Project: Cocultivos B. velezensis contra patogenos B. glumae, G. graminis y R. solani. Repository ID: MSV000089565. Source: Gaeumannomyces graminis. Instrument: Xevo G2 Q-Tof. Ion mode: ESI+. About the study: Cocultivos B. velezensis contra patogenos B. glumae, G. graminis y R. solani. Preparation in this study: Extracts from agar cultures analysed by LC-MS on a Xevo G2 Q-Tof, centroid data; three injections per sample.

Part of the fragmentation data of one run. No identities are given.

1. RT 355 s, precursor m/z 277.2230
[77.0415 0.63]
[79.0580 0.76]
[81.0749 0.33]
[91.0571 1.00]
[93.0736 0.90]
[95.0892 0.26]
[105.0729 0.43]
[107.0885 0.32]
[149.9124 0.21]
[168.0003 0.40]

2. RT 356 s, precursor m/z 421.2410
[105.0734 0.09]
[141.0914 0.07]
[146.9858 1.00]
[147.9909 0.07]
[221.0605 0.71]
[257.2293 0.07]
[321.1524 0.29]
[322.1537 0.14]
[323.1490 0.07]
[421.2414 0.11]

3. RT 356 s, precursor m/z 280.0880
[91.0558 0.14]
[93.0741 0.18]
[95.0899 0.21]
[109.0152 0.23]
[124.0282 0.12]
[133.1036 0.12]
[135.0190 0.24]
[136.0246 0.14]
[167.9995 1.00]
[168.9957 0.20]

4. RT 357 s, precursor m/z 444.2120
[91.0571 0.32]
[93.0738 0.25]
[105.0743 0.17]
[107.0886 0.16]
[109.1070 0.11]
[136.0250 0.14]
[147.1220 0.09]
[167.9975 1.00]
[169.0018 0.08]
[256.1264 0.06]

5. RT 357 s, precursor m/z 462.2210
[81.0724 0.08]
[91.0573 0.11]
[93.0730 0.07]
[107.0903 0.09]
[133.1075 0.06]
[151.1173 0.08]
[163.1156 0.09]
[167.9981 1.00]
[169.0082 0.08]
[280.0882 0.11]

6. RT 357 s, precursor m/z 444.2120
[79.0579 0.30]
[91.0583 0.18]
[93.0765 0.25]
[105.0732 0.21]
[107.0880 0.15]
[119.0901 0.09]
[129.0764 0.09]
[137.0298 0.08]
[167.9983 1.00]
[174.0384 0.08]

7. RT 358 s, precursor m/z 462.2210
[81.0737 0.10]
[91.0573 0.16]
[93.0732 0.08]
[95.0888 0.08]
[105.0723 0.07]
[139.9816 0.06]
[151.1168 0.09]
[163.1143 0.13]
[167.9977 1.00]
[169.0009 0.05]

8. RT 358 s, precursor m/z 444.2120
[79.0589 0.17]
[81.0747 0.19]
[91.0589 0.19]
[93.0741 0.39]
[105.0738 0.15]
[107.0900 0.27]
[119.0891 0.12]
[167.9979 1.00]
[168.9994 0.24]
[171.1325 0.14]

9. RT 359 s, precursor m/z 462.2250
[117.0716 0.04]
[119.0905 0.06]
[121.1029 0.06]
[136.0229 0.04]
[151.1153 0.16]
[163.1164 0.09]
[167.9973 1.00]
[168.9970 0.08]
[169.9967 0.11]
[280.0923 0.05]

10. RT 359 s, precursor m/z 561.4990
[81.0725 0.76]
[93.0731 0.45]
[95.0902 1.00]
[97.1061 0.44]
[105.0751 0.42]
[107.0899 0.45]
[109.1050 0.93]
[121.1049 0.49]
[135.1201 0.67]
[159.1215 0.41]

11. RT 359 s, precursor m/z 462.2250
[77.0409 0.09]
[81.0739 0.11]
[91.0582 0.08]
[93.0729 0.13]
[99.0832 0.08]
[145.1076 0.21]
[151.1168 0.22]
[163.1169 0.12]
[167.9983 1.00]
[169.9949 0.08]

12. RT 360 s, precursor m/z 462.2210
[91.0566 0.17]
[93.0757 0.11]
[119.0910 0.11]
[121.1066 0.12]
[145.1083 0.10]
[151.1165 0.27]
[163.1169 0.17]
[167.9989 1.00]
[168.9977 0.10]
[280.0937 0.08]

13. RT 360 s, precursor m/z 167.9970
[77.0381 0.08]
[80.0547 0.10]
[90.0363 0.10]
[97.0172 0.08]
[107.0005 0.21]
[108.0073 0.19]
[109.0136 0.22]
[135.0176 1.00]
[136.0238 0.31]
[167.9984 0.18]

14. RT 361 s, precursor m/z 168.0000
[90.0359 0.04]
[91.0424 0.02]
[108.0053 0.27]
[109.0144 0.30]
[110.0220 0.09]
[124.0266 0.07]
[134.0065 0.05]
[135.0174 1.00]
[136.0244 0.39]
[167.9987 0.21]

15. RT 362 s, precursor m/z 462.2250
[79.0557 0.15]
[91.0574 0.15]
[119.0867 0.12]
[121.1066 0.14]
[129.0724 0.11]
[167.9990 1.00]
[169.9929 0.11]
[175.1053 0.15]
[176.1106 0.11]
[347.8222 0.14]

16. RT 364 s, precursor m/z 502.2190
[83.0154 0.10]
[112.0538 0.15]
[167.9993 0.44]
[235.1396 0.25]
[237.1733 0.10]
[288.0953 0.10]
[319.2310 0.10]
[335.2264 1.00]
[336.2217 0.27]
[397.2017 0.10]

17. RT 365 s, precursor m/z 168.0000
[77.0422 0.09]
[80.0531 0.08]
[92.0531 0.09]
[108.0068 0.20]
[109.0138 0.31]
[110.0214 0.10]
[124.0255 0.18]
[135.0181 1.00]
[136.0249 0.31]
[167.9987 0.15]

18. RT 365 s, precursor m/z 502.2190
[81.0739 0.09]
[83.0109 0.13]
[167.9894 0.12]
[190.9772 0.11]
[206.1252 0.10]
[226.0990 0.11]
[235.1327 0.22]
[317.2099 0.11]
[335.2287 1.00]
[336.2288 0.32]

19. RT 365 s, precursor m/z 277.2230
[77.0396 0.97]
[79.0570 0.63]
[81.0733 0.55]
[91.0575 1.00]
[93.0736 0.54]
[105.0719 0.65]
[132.9056 0.52]
[133.9166 0.47]
[179.1143 0.67]
[235.1741 0.91]

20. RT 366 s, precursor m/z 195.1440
[77.0479 0.07]
[79.0593 0.16]
[102.0418 0.07]
[106.0701 0.07]
[108.0573 0.07]
[115.0478 0.07]
[118.0674 0.12]
[138.9536 1.00]
[155.0761 0.15]
[165.0753 0.12]

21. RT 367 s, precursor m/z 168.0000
[77.0425 0.07]
[80.0537 0.07]
[92.0546 0.09]
[108.0054 0.18]
[109.0152 0.34]
[110.0189 0.07]
[124.0236 0.21]
[135.0182 1.00]
[136.0246 0.24]
[167.9965 0.24]

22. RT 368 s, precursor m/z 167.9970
[65.0402 0.08]
[77.0432 0.06]
[90.0364 0.07]
[108.0066 0.23]
[109.0140 0.28]
[110.0218 0.08]
[124.0246 0.19]
[135.0189 1.00]
[136.0256 0.32]
[167.9980 0.20]

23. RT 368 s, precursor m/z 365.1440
[60.0002 0.20]
[105.0329 0.29]
[105.0781 0.26]
[163.0808 0.25]
[174.1318 0.45]
[180.9788 0.20]
[197.0481 0.21]
[205.0608 0.31]
[253.1801 0.22]
[276.9946 1.00]

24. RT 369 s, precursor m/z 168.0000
[65.0421 0.23]
[77.0416 0.28]
[80.0539 0.16]
[109.0140 0.40]
[110.0254 0.15]
[124.0264 0.12]
[135.0171 1.00]
[136.0250 0.37]
[137.0104 0.10]
[167.9984 0.28]

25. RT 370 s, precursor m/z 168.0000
[77.0431 0.11]
[80.0535 0.11]
[92.0554 0.20]
[92.9804 0.20]
[108.0073 0.11]
[109.0110 0.38]
[124.0261 0.44]
[135.0196 1.00]
[136.0265 0.66]
[137.0347 0.11]

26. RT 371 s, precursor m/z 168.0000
[79.0560 0.11]
[107.0024 0.12]
[108.0116 0.11]
[109.0138 0.37]
[115.0543 0.11]
[118.0671 0.12]
[124.0185 0.19]
[135.0178 1.00]
[136.0236 0.20]
[167.9977 0.20]

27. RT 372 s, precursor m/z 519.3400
[161.1011 0.52]
[205.1245 0.15]
[206.1266 0.30]
[207.1070 0.40]
[207.1424 0.22]
[208.1100 0.20]
[235.1392 0.13]
[262.0732 0.26]
[279.0880 0.15]
[519.3363 1.00]

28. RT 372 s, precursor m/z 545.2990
[83.0139 0.06]
[111.0463 0.09]
[127.0381 0.10]
[142.0592 0.09]
[156.0791 0.05]
[174.1308 0.06]
[199.0969 0.05]
[215.0927 0.05]
[243.1285 0.05]
[545.2966 1.00]

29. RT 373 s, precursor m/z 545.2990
[83.0144 0.03]
[111.0469 0.06]
[127.0388 0.12]
[142.0697 0.04]
[174.1339 0.04]
[199.0929 0.03]
[211.1141 0.04]
[215.0851 0.03]
[245.0802 0.03]
[545.2979 1.00]

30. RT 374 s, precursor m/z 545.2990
[127.0361 0.12]
[155.0657 0.17]
[156.0753 0.08]
[159.1053 0.12]
[174.1345 0.09]
[215.0910 0.12]
[245.1207 0.14]
[252.9716 0.16]
[363.1951 0.10]
[545.2979 1.00]
